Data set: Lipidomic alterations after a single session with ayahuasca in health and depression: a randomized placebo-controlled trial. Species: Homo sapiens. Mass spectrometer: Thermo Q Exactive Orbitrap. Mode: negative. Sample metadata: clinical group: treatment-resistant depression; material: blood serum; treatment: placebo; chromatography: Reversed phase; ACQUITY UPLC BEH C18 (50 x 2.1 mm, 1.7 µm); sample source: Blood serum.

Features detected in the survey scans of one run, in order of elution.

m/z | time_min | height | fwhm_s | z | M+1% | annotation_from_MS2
124.9914 | 0.17 | 4.8e6 | 9 | - | - |
348.9026 | 0.17 | 6.9e5 | 9 | - | - |
133.0142 | 0.18 | 5.1e5 | 12 | - | - | C4H5O5-
147.0299 | 0.18 | 5.1e5 | 18 | - | - | C5H7O5-
141.0169 | 0.24 | 2.7e6 | 5 | - | - |
124.9914 | 0.25 | 3.7e6 | 10 | - | - |
137.0275 | 0.33 | 5.9e5 | 6 | - | - |
424.8562 | 0.38 | 5.1e5 | 22 | 1 | 32 |
412.8740 | 0.39 | 7.3e5 | 20 | 1 | 24 |
221.0667 | 0.43 | 5.5e5 | 3 | - | - |
315.9273 | 0.45 | 6.6e5 | 22 | - | - |
313.9310 | 0.47 | 6.1e6 | 17 | - | - |
235.9535 | 0.47 | 2.8e6 | 21 | - | - |
314.9293 | 0.47 | 1.2e6 | 25 | - | - |
295.9203 | 0.47 | 5.1e5 | 17 | - | - |
391.9083 | 0.48 | 2.2e6 | 16 | - | - |
137.0275 | 0.48 | 5.3e5 | 90 | - | - |
469.8854 | 0.52 | 5.8e5 | 15 | 1 | 26 |
373.8976 | 0.53 | 4.8e5 | 19 | - | - |
392.9068 | 0.54 | 6.1e5 | 23 | - | - |
355.9779 | 0.59 | 5.6e5 | 16 | - | - |
380.0327 | 0.60 | 6.6e5 | 16 | 1 | 22 |
434.8613 | 0.61 | 4.7e5 | 28 | - | - |
468.2817 | 0.65 | 1.1e6 | 10 | 1 | 25 |
167.9317 | 0.66 | 1.6e6 | 10 | - | - |
146.9659 | 0.70 | 9.4e6 | 7 | - | - |
374.8945 | 0.70 | 7.1e5 | 25 | - | - |
169.9288 | 0.71 | 5.5e5 | 9 | - | - |
119.9470 | 0.72 | 1.2e6 | 8 | - | - |
208.9346 | 0.75 | 2.4e7 | 4 | - | - |
210.9316 | 0.75 | 9.7e6 | 4 | - | - |
209.9342 | 0.75 | 2.3e6 | 4 | 1 | 10 |
196.9961 | 0.75 | 1.6e6 | 4 | - | - |
346.0503 | 0.75 | 1.1e6 | 4 | 1 | 18 | C15H12N3O5S-
212.0023 | 0.75 | 1.0e6 | 4 | - | - |
195.9998 | 0.75 | 7.9e5 | 4 | - | - |
134.8947 | 0.75 | 7.8e5 | 4 | - | - |
188.9863 | 0.75 | 7.1e5 | 4 | - | - |
212.9284 | 0.75 | 5.8e5 | 4 | - | - |
187.0070 | 0.76 | 2.2e7 | 4 | 1 | 8 | C7H7O4S-
139.0071 | 0.76 | 2.1e6 | 4 | - | - | C3H7O4S-
441.2629 | 0.76 | 1.2e6 | 5 | 1 | 29 |
172.9913 | 0.76 | 9.8e5 | 4 | 1 | 7 |
154.9187 | 0.76 | 8.7e5 | 4 | - | - |
203.0020 | 0.76 | 8.0e5 | 4 | - | - |
234.8592 | 0.76 | 4.9e5 | 4 | - | - |
134.8650 | 0.76 | 4.9e5 | 4 | - | - |
167.0207 | 0.77 | 4.7e6 | 5 | 1 | 5 |
330.0554 | 0.77 | 2.7e6 | 6 | 1 | 17 | C15H12N3O4S-
116.9725 | 0.77 | 1.6e6 | 6 | - | - |
353.0136 | 0.77 | 1.3e6 | 6 | 1 | 22 |
132.8679 | 0.77 | 7.0e5 | 4 | - | - |
178.9632 | 0.77 | 5.5e5 | 6 | - | - |
118.9695 | 0.77 | 5.1e5 | 6 | - | - |
286.9120 | 0.78 | 1.3e7 | 3 | - | - |
288.9090 | 0.78 | 5.0e6 | 5 | - | - |
364.8891 | 0.78 | 3.1e6 | 3 | 1 | 17 |
313.9310 | 0.78 | 2.2e6 | 4 | - | - |
287.9115 | 0.78 | 1.6e6 | 6 | - | - |
268.9015 | 0.78 | 1.2e6 | 6 | - | - |
346.8784 | 0.78 | 8.5e5 | 4 | - | - |
200.9451 | 0.78 | 7.5e5 | 8 | - | - |
442.8667 | 0.78 | 7.2e5 | 3 | 1 | 21 |
289.9084 | 0.78 | 6.9e5 | 5 | - | - |
370.8686 | 0.78 | 6.2e5 | 7 | - | - |
270.8985 | 0.78 | 5.2e5 | 3 | - | - |
290.9058 | 0.78 | 4.3e5 | 3 | - | - |
328.9589 | 0.80 | 4.8e5 | 4 | - | - |
271.9848 | 0.80 | 4.4e5 | 4 | - | - |
119.9470 | 0.81 | 1.4e6 | 9 | - | - |
121.9441 | 0.82 | 4.7e5 | 9 | - | - |
387.0261 | 0.86 | 6.3e5 | 25 | 1 | 13 |
293.1760 | 0.88 | 3.4e6 | 4 | 1 | 18 |
314.9282 | 0.92 | 1.1e6 | 235 | - | - |
215.0328 | 0.96 | 9.3e6 | 5 | 1 | 7 |
179.0561 | 0.96 | 2.9e6 | 4 | 1 | 6 |
242.0517 | 0.96 | 2.4e6 | 5 | 1 | 7 |
141.0112 | 0.96 | 4.8e5 | 24 | - | - |
381.0091 | 0.96 | 4.6e5 | 7 | - | - |
239.0772 | 0.96 | 4.5e5 | 4 | - | - |
142.0202 | 0.97 | 3.0e6 | 16 | - | - |
305.0233 | 0.97 | 1.8e6 | 35 | - | - |
161.0455 | 0.97 | 6.2e5 | 6 | - | - |
127.0013 | 0.98 | 2.1e6 | 30 | - | - |
435.2024 | 1.03 | 5.2e6 | 5 | 1 | 23 |
231.0774 | 1.03 | 2.1e6 | 5 | 1 | 15 |
438.1769 | 1.03 | 6.1e5 | 4 | 1 | 33 |
411.1578 | 1.04 | 9.0e5 | 4 | 1 | 20 |
180.0666 | 1.07 | 7.5e5 | 7 | - | - |
477.2129 | 1.08 | 7.2e5 | 5 | 1 | 29 |
203.0826 | 1.12 | 5.4e5 | 7 | 1 | 14 |
130.0873 | 1.14 | 1.6e6 | 9 | 1 | 7 |
164.0717 | 1.14 | 7.3e5 | 8 | 1 | 11 | C9H10NO2-
325.1842 | 1.20 | 1.0e6 | 12 | 1 | 20 |
219.1057 | 1.20 | 4.9e5 | 5 | 1 | 9 |
179.0714 | 1.23 | 1.3e6 | 5 | 1 | 11 |
339.1998 | 1.37 | 6.2e5 | 11 | 1 | 24 |
473.2180 | 1.39 | 8.6e5 | 5 | 1 | 28 |
156.9908 | 1.40 | 4.5e6 | 22 | 1 | 4 |
448.1743 | 1.55 | 3.0e6 | 4 | 1 | 22 |
445.1997 | 1.55 | 2.1e6 | 4 | 1 | 23 |
421.1553 | 1.55 | 1.8e6 | 4 | 1 | 17 |
233.1034 | 1.57 | 1.2e6 | 5 | 1 | 9 |
293.1247 | 1.57 | 5.1e5 | 5 | - | - |
292.8916 | 1.78 | 1.3e6 | 53 | - | - |
391.9083 | 1.82 | 4.7e5 | 48 | - | - |
468.2816 | 1.83 | 7.1e5 | 55 | - | - |
414.8870 | 1.87 | 4.3e5 | 91 | 1 | 26 |
127.0013 | 1.88 | 3.9e6 | 4 | 1 | 4 |
141.0169 | 1.91 | 1.4e8 | 7 | 1 | 4 |
305.0230 | 1.91 | 1.2e7 | 5 | 1 | 9 |
223.0199 | 1.91 | 1.1e7 | 6 | 1 | 6 |
387.0261 | 1.91 | 5.8e6 | 4 | 1 | 10 |
254.9611 | 1.91 | 2.3e6 | 95 | - | - |
469.0290 | 1.91 | 1.8e6 | 4 | 1 | 12 |
336.9640 | 1.91 | 8.5e5 | 7 | 1 | 10 |
396.9306 | 1.91 | 8.4e5 | 10 | 1 | 19 |
358.9459 | 1.91 | 8.1e5 | 6 | 1 | 13 |
291.0075 | 1.91 | 7.7e5 | 5 | 1 | 9 |
373.0103 | 1.91 | 7.3e5 | 4 | - | - |
551.0323 | 1.91 | 6.6e5 | 4 | 1 | 15 |
143.9912 | 1.91 | 5.8e5 | 6 | - | - |
276.9429 | 1.91 | 5.6e5 | 7 | - | - |
418.9670 | 1.91 | 5.2e5 | 7 | 1 | 15 |
209.0043 | 1.91 | 4.8e5 | 6 | - | - |
381.0091 | 1.91 | 4.7e5 | 7 | - | - |
336.9097 | 1.91 | 4.7e5 | 8 | 1 | 13 |
478.9339 | 1.91 | 4.3e5 | 7 | 1 | 20 |
440.9490 | 1.92 | 6.2e5 | 5 | - | - |
418.9128 | 1.92 | 5.3e5 | 7 | 1 | 19 |
320.9969 | 1.92 | 5.2e5 | 6 | 1 | 12 |
200.9451 | 1.92 | 4.2e5 | 9 | - | - |
146.9659 | 1.94 | 2.0e7 | 277 | - | - |
141.0530 | 1.94 | 4.6e5 | 6 | - | - |
277.2173 | 2.08 | 6.2e5 | 7 | 1 | 21 |
227.2016 | 2.19 | 1.7e6 | 9 | 1 | 15 | C14H27O2-
327.2329 | 2.23 | 6.9e5 | 6 | 1 | 23 |
253.2173 | 2.46 | 1.8e6 | 7 | 1 | 15 |
374.8945 | 2.46 | 6.9e5 | 154 | - | - |
233.9242 | 2.52 | 7.5e5 | 171 | - | - |
292.8916 | 2.57 | 1.7e6 | 163 | - | - |
303.2329 | 2.65 | 1.6e6 | 7 | 1 | 23 |
434.8612 | 2.77 | 4.2e5 | 79 | - | - |
234.9215 | 2.90 | 4.8e5 | 177 | - | - |
279.2329 | 2.96 | 8.2e6 | 7 | 1 | 19 |
232.9246 | 2.96 | 5.3e6 | 197 | - | - |
370.8687 | 2.98 | 7.3e5 | 143 | 1 | 29 |
292.9459 | 3.03 | 5.5e5 | 145 | - | - |
310.9021 | 3.04 | 1.8e6 | 171 | - | - |
355.9778 | 3.11 | 4.3e5 | 180 | - | - |
361.1872 | 3.14 | 4.6e6 | 6 | 1 | 17 |
301.1660 | 3.14 | 3.9e6 | 6 | 1 | 14 |
167.9317 | 3.22 | 3.2e6 | 267 | - | - |
169.9288 | 3.22 | 9.7e5 | 265 | - | - |
209.9690 | 3.22 | 4.7e5 | 206 | - | - |
218.9992 | 3.32 | 5.0e5 | 46 | - | - |
352.9290 | 3.34 | 5.9e5 | 101 | - | - |
270.9261 | 3.35 | 6.0e5 | 58 | - | - |
208.9346 | 3.40 | 1.8e6 | 353 | - | - |
219.0069 | 3.40 | 7.6e5 | 65 | - | - |
217.0140 | 3.40 | 4.3e5 | 74 | - | - |
283.0286 | 3.41 | 2.3e6 | 23 | - | - |
237.9924 | 3.41 | 6.3e5 | 21 | 1 | 13 |
256.9459 | 3.41 | 5.4e5 | 16 | - | - |
236.9922 | 3.43 | 4.0e6 | 23 | - | - |
254.9487 | 3.43 | 2.3e6 | 23 | - | - |
210.9317 | 3.43 | 6.9e5 | 347 | - | - |
255.9487 | 3.43 | 4.6e5 | 23 | - | - |
201.0255 | 3.44 | 2.5e7 | 26 | 1 | 10 |
359.0147 | 3.44 | 2.0e6 | 18 | 1 | 22 |
216.9919 | 3.44 | 4.6e5 | 80 | - | - |
374.9921 | 3.45 | 2.6e6 | 34 | 1 | 12 |
456.9954 | 3.45 | 7.2e5 | 43 | - | - |
238.9895 | 3.45 | 6.6e5 | 21 | - | - |
187.0098 | 3.46 | 9.2e5 | 23 | - | - |
288.9090 | 3.54 | 8.6e5 | 204 | - | - |
313.9310 | 3.56 | 2.4e6 | 193 | - | - |
235.9535 | 3.57 | 1.2e6 | 205 | - | - |
286.9120 | 3.60 | 1.9e6 | 205 | - | - |
391.9082 | 3.71 | 9.3e5 | 140 | - | - |
361.2596 | 3.80 | 9.2e5 | 7 | 1 | 26 | C19H37O6-
364.8891 | 3.80 | 5.8e5 | 177 | - | - |
337.2361 | 3.94 | 4.3e5 | 7 | 1 | 20 |
255.2330 | 3.95 | 1.3e7 | 8 | 1 | 17 |
351.2208 | 3.96 | 4.4e5 | 7 | 1 | 25 |
281.2486 | 4.41 | 1.4e7 | 6 | 1 | 19 |
377.2364 | 4.41 | 5.5e5 | 7 | 1 | 26 |
363.2517 | 4.41 | 4.5e5 | 7 | 1 | 34 |
154.9474 | 4.45 | 4.2e6 | 235 | - | - |
389.3089 | 5.16 | 1.9e6 | 63 | - | - |
375.1848 | 5.18 | 6.6e5 | 7 | 1 | 23 |
389.2910 | 5.22 | 4.3e6 | 6 | 1 | 22 |
695.3122 | 5.22 | 1.1e6 | 6 | 1 | 42 |
365.2463 | 5.44 | 1.0e7 | 5 | 1 | 19 |
375.2753 | 5.44 | 2.3e6 | 6 | 1 | 22 |
470.2800 | 5.44 | 7.2e5 | 7 | 1 | 27 |
519.2790 | 5.44 | 6.1e5 | 7 | 1 | 35 |
389.2911 | 5.45 | 1.1e8 | 6 | 1 | 24 |
441.2630 | 5.45 | 6.8e6 | 6 | 1 | 27 |
112.9856 | 5.45 | 1.1e6 | 7 | - | - |
353.0138 | 5.45 | 7.7e5 | 5 | 1 | 19 |
489.2477 | 5.45 | 6.0e5 | 8 | 1 | 40 |
380.0327 | 5.45 | 4.5e5 | 7 | 1 | 28 |
540.3214 | 5.45 | 4.4e5 | 7 | 1 | 28 |
578.3465 | 5.59 | 6.3e5 | 9 | 1 | 34 |
391.9082 | 5.65 | 4.4e5 | 149 | - | - |
283.2643 | 5.83 | 1.2e7 | 8 | 1 | 19 |
379.2522 | 5.85 | 4.7e5 | 7 | 1 | 25 |
365.2671 | 5.85 | 4.3e5 | 8 | 1 | 23 |
169.9288 | 6.36 | 9.1e5 | 119 | - | - |
221.0666 | 6.66 | 7.4e5 | 3 | - | - |
554.3462 | 7.04 | 2.4e6 | 11 | 1 | 26 |
417.3222 | 7.09 | 2.5e6 | 7 | 1 | 24 | C23H45O6-
146.9659 | 7.30 | 1.7e7 | 160 | - | - |
167.9317 | 7.31 | 3.0e6 | 118 | - | - |
519.2789 | 7.46 | 8.7e5 | 7 | 1 | 28 |
540.3213 | 7.46 | 4.5e5 | 6 | - | - |
250.9815 | 7.46 | 4.4e5 | 44 | - | - |
417.3223 | 7.47 | 6.8e7 | 7 | 1 | 25 |
393.2779 | 7.47 | 6.3e6 | 6 | 1 | 22 |
443.2594 | 7.47 | 2.1e6 | 7 | 1 | 26 |
403.3065 | 7.47 | 1.8e6 | 7 | 1 | 22 |
842.5922 | 8.01 | 6.0e5 | 45 | - | - |
683.5943 | 8.12 | 9.7e5 | 50 | - | - |
844.6075 | 8.12 | 6.1e5 | 40 | - | - |
546.2590 | 8.13 | 1.8e6 | 54 | 1 | 37 |
521.2373 | 8.20 | 5.1e5 | 74 | - | - |
279.2329 | 8.24 | 5.4e5 | 53 | - | - |
112.9856 | 8.29 | 1.8e6 | 39 | - | - |
491.2435 | 8.31 | 7.3e5 | 50 | - | - |
468.2817 | 8.33 | 3.1e7 | 87 | 1 | 28 |
519.2398 | 8.33 | 1.1e6 | 84 | - | - |
490.2510 | 8.34 | 4.7e5 | 75 | - | - |
520.2412 | 8.36 | 4.3e5 | 81 | - | - |
547.3129 | 8.39 | 7.3e5 | 59 | 1 | 37 |
503.2133 | 8.43 | 4.8e5 | 7 | 1 | 45 |
443.2472 | 8.45 | 3.1e6 | 7 | 1 | 33 |
479.2241 | 8.45 | 6.9e5 | 7 | 1 | 28 |
471.2810 | 8.46 | 5.7e5 | 39 | - | - |
437.2765 | 8.46 | 5.2e5 | 36 | - | - |
506.2430 | 8.46 | 4.6e5 | 7 | - | - |
465.2630 | 8.46 | 4.3e5 | 9 | - | - |
311.2956 | 8.48 | 4.3e5 | 39 | 1 | 23 |
459.3280 | 8.50 | 4.7e5 | 42 | - | - |
661.5257 | 8.53 | 8.5e5 | 38 | - | - |
445.2577 | 8.62 | 4.2e5 | 20 | - | - |
445.3534 | 8.66 | 1.9e6 | 6 | 1 | 30 |
465.2798 | 8.68 | 1.2e6 | 65 | - | - |
365.2663 | 8.68 | 6.0e5 | 51 | - | - |
465.5745 | 8.68 | 4.7e5 | 21 | - | - |
686.5685 | 8.68 | 4.2e5 | 28 | - | - |
684.5972 | 8.68 | 4.2e5 | 33 | - | - |
441.2631 | 8.73 | 2.4e7 | 71 | - | - |
443.2598 | 8.73 | 8.4e6 | 73 | 1 | 29 |
452.2950 | 8.73 | 4.1e6 | 68 | - | - |
519.2789 | 8.73 | 3.4e6 | 72 | - | - |
543.2848 | 8.73 | 2.4e6 | 63 | - | - |
112.9856 | 8.73 | 2.2e6 | 33 | - | - |
489.2473 | 8.73 | 1.7e6 | 79 | - | - |
689.5580 | 8.73 | 1.4e6 | 25 | - | - |
670.2973 | 8.73 | 4.8e5 | 41 | - | - |
465.3074 | 8.74 | 2.6e8 | 68 | 1 | 34 | C23H45O9-
389.3093 | 8.74 | 9.4e6 | 63 | 1 | 25 |
493.3385 | 8.74 | 4.8e6 | 104 | 1 | 32 |
593.2771 | 8.74 | 1.9e6 | 97 | - | - |
453.2882 | 8.74 | 1.1e6 | 65 | - | - |
543.2296 | 8.74 | 6.4e5 | 30 | - | - |
603.2511 | 8.74 | 6.3e5 | 38 | - | - |
407.2827 | 8.74 | 4.9e5 | 39 | - | - |
662.5282 | 8.74 | 4.7e5 | 12 | - | - |
483.2636 | 8.75 | 8.0e5 | 59 | 1 | 33 |
396.3480 | 8.75 | 6.7e5 | 5 | 1 | 29 |
520.2820 | 8.76 | 1.1e6 | 70 | - | - |
466.2749 | 8.76 | 5.7e5 | 65 | - | - |
405.2861 | 8.77 | 6.9e6 | 68 | 1 | 28 |
885.5505 | 8.77 | 1.7e6 | 5 | 1 | 47 |
690.5606 | 8.77 | 7.7e5 | 26 | - | - |
531.2849 | 8.77 | 4.2e5 | 20 | - | - |
517.2660 | 8.80 | 5.1e5 | 6 | 1 | 42 |
465.5737 | 8.82 | 4.7e5 | 6 | - | - |
146.9659 | 8.83 | 6.0e6 | 31 | - | - |
544.2865 | 8.85 | 1.0e6 | 63 | - | - |
853.5889 | 8.91 | 5.1e5 | 17 | - | - |
469.3111 | 8.94 | 5.6e5 | 33 | - | - |
539.3250 | 8.96 | 6.4e5 | 44 | - | - |
465.3517 | 8.97 | 6.9e5 | 65 | - | - |
615.3241 | 8.98 | 8.9e6 | 99 | - | - |
601.3087 | 8.98 | 8.8e5 | 92 | - | - |
854.5925 | 8.98 | 4.8e5 | 41 | - | - |
465.2630 | 8.98 | 4.7e5 | 25 | - | - |
465.0406 | 8.99 | 4.7e5 | 25 | - | - |
445.2571 | 9.00 | 4.5e5 | 25 | - | - |
507.4779 | 9.02 | 4.7e5 | 22 | - | - |
466.2819 | 9.02 | 4.3e5 | 52 | - | - |
564.3442 | 9.04 | 7.2e5 | 6 | - | - |
585.3313 | 9.04 | 5.4e5 | 54 | - | - |
442.2655 | 9.05 | 6.2e6 | 72 | - | - |
555.3030 | 9.05 | 2.2e6 | 94 | - | - |
465.2730 | 9.05 | 1.6e6 | 65 | - | - |
451.2920 | 9.06 | 1.5e7 | 68 | - | - |
591.2799 | 9.06 | 4.4e6 | 88 | 1 | 36 |
617.3232 | 9.06 | 1.8e6 | 96 | 1 | 35 |
594.2787 | 9.06 | 8.7e5 | 27 | 1 | 40 |
465.5745 | 9.06 | 4.6e5 | 9 | 1 | 42 |
137.0275 | 9.06 | 4.2e5 | 32 | - | - |
479.3224 | 9.11 | 1.1e6 | 83 | - | - |
556.3043 | 9.12 | 9.0e5 | 92 | - | - |
620.2976 | 9.12 | 6.6e5 | 90 | - | - |
557.3003 | 9.20 | 4.8e5 | 49 | - | - |
616.3260 | 9.27 | 4.1e6 | 100 | - | - |
496.3127 | 9.36 | 6.5e5 | 113 | - | - |
892.6075 | 9.40 | 4.6e5 | 35 | - | - |
137.0275 | 9.57 | 4.2e5 | 23 | - | - |
146.9659 | 9.75 | 7.3e6 | 55 | - | - |
618.2989 | 9.88 | 3.7e6 | 96 | 1 | 46 |
669.2961 | 9.88 | 1.5e6 | 11 | - | - |
137.0275 | 9.93 | 4.7e5 | 13 | - | - |
670.5745 | 9.98 | 9.9e5 | 10 | - | - |
582.3776 | 9.98 | 8.3e5 | 14 | 1 | 35 | C28H57NO9P-
509.3583 | 9.98 | 5.6e5 | 4 | - | - |
667.5999 | 9.99 | 2.6e6 | 14 | 1 | 45 |
643.5551 | 9.99 | 5.7e5 | 13 | 1 | 55 |
671.5779 | 10.03 | 4.3e5 | 11 | - | - |
585.3301 | 10.09 | 5.5e5 | 9 | 1 | 36 |
549.5253 | 10.10 | 4.5e5 | 28 | 1 | 36 |
317.0369 | 10.13 | 1.5e6 | 73 | 1 | 20 |
670.2980 | 10.13 | 6.1e5 | 7 | - | - |
639.2645 | 10.14 | 4.3e5 | 92 | 1 | 38 |
510.3289 | 10.16 | 1.7e6 | 59 | - | - |
137.0274 | 10.16 | 5.1e5 | 9 | - | - |
483.3099 | 10.17 | 1.3e6 | 29 | 1 | 32 |
507.3543 | 10.19 | 1.6e7 | 20 | 1 | 32 |
511.3309 | 10.20 | 5.6e5 | 41 | - | - |
447.3334 | 10.22 | 4.3e5 | 17 | - | - |
367.3582 | 10.26 | 6.4e5 | 15 | - | - |
377.0582 | 10.32 | 6.8e5 | 104 | - | - |
173.9575 | 10.38 | 8.2e5 | 46 | - | - |
232.9247 | 10.39 | 5.8e6 | 45 | - | - |
997.8300 | 10.39 | 7.0e5 | 6 | 1 | 82 |
174.9547 | 10.39 | 5.9e5 | 46 | - | - |
675.2913 | 10.40 | 7.8e5 | 30 | - | - |
370.8689 | 10.40 | 5.8e5 | 36 | 1 | 36 |
490.8731 | 10.40 | 5.8e5 | 12 | - | - |
968.8251 | 10.40 | 4.4e5 | 6 | - | - |
412.9505 | 10.40 | 4.4e5 | 51 | - | - |
233.9243 | 10.41 | 9.9e5 | 39 | - | - |
187.0098 | 10.41 | 6.5e5 | 51 | - | - |
155.9469 | 10.41 | 4.8e5 | 38 | - | - |
803.2621 | 10.41 | 4.4e5 | 23 | - | - |
254.9487 | 10.43 | 1.7e6 | 45 | - | - |
965.8510 | 10.43 | 1.4e6 | 6 | 1 | 62 |
591.5726 | 10.43 | 9.4e5 | 14 | - | - |
292.9460 | 10.43 | 6.7e5 | 38 | - | - |
941.8061 | 10.43 | 5.9e5 | 6 | 1 | 66 |
801.2641 | 10.43 | 5.7e5 | 16 | - | - |
453.2888 | 10.44 | 5.7e5 | 26 | - | - |
742.2985 | 10.44 | 4.3e5 | 15 | - | - |
154.9474 | 10.45 | 4.4e6 | 53 | - | - |
284.9906 | 10.45 | 1.2e6 | 49 | - | - |
765.2871 | 10.45 | 5.5e5 | 32 | - | - |
520.2817 | 10.46 | 7.2e5 | 51 | - | - |
687.3095 | 10.46 | 6.0e5 | 36 | - | - |
474.8537 | 10.46 | 4.9e5 | 33 | - | - |
311.9018 | 10.46 | 4.3e5 | 44 | - | - |
868.6081 | 10.47 | 1.5e6 | 31 | - | - | PC 38:4, C46H84NO8P [M+CH3COO]-
434.8614 | 10.47 | 8.8e5 | 33 | - | - |
741.2977 | 10.47 | 8.2e5 | 12 | - | - |
633.3270 | 10.47 | 6.5e5 | 19 | 1 | 52 |
451.2919 | 10.48 | 7.2e6 | 42 | - | - |
389.3094 | 10.48 | 4.9e6 | 128 | - | - |
406.2891 | 10.48 | 8.3e5 | 32 | - | - |
615.2704 | 10.48 | 7.1e5 | 26 | 1 | 48 |
597.3499 | 10.48 | 6.3e5 | 19 | 1 | 62 |
218.9992 | 10.48 | 6.1e5 | 93 | - | - |
288.9091 | 10.48 | 5.3e5 | 43 | - | - |
375.9958 | 10.48 | 5.1e5 | 64 | - | - |
768.3155 | 10.48 | 4.4e5 | 14 | - | - |
540.3216 | 10.50 | 1.4e7 | 33 | 1 | 37 |
523.3313 | 10.50 | 8.2e6 | 30 | - | - |
314.9279 | 10.50 | 2.2e6 | 47 | - | - |
292.8917 | 10.50 | 2.2e6 | 39 | - | - |
591.3182 | 10.50 | 2.1e6 | 26 | - | - |
254.9611 | 10.50 | 1.5e6 | 46 | - | - |
336.9098 | 10.50 | 6.9e5 | 47 | - | - |
465.2733 | 10.50 | 6.4e5 | 54 | - | - |
543.2301 | 10.50 | 5.2e5 | 29 | - | - |
293.8913 | 10.50 | 4.8e5 | 41 | - | - |
238.9896 | 10.50 | 4.7e5 | 60 | - | - |
537.3470 | 10.51 | 1.0e8 | 32 | 1 | 43 |
513.3024 | 10.51 | 9.3e6 | 25 | 1 | 36 |
477.3258 | 10.51 | 3.2e6 | 29 | 1 | 39 |
352.9292 | 10.51 | 2.4e6 | 49 | - | - |
310.9022 | 10.51 | 2.2e6 | 36 | - | - |
374.8945 | 10.51 | 1.5e6 | 44 | 1 | 26 |
525.3298 | 10.51 | 9.3e5 | 29 | 1 | 30 |
232.9790 | 10.51 | 9.0e5 | 34 | - | - |
210.9317 | 10.51 | 7.4e5 | 44 | - | - |
660.3462 | 10.51 | 6.5e5 | 16 | 1 | 57 |
141.0222 | 10.51 | 4.3e5 | 22 | - | - |
657.3714 | 10.52 | 1.8e6 | 24 | 1 | 52 |
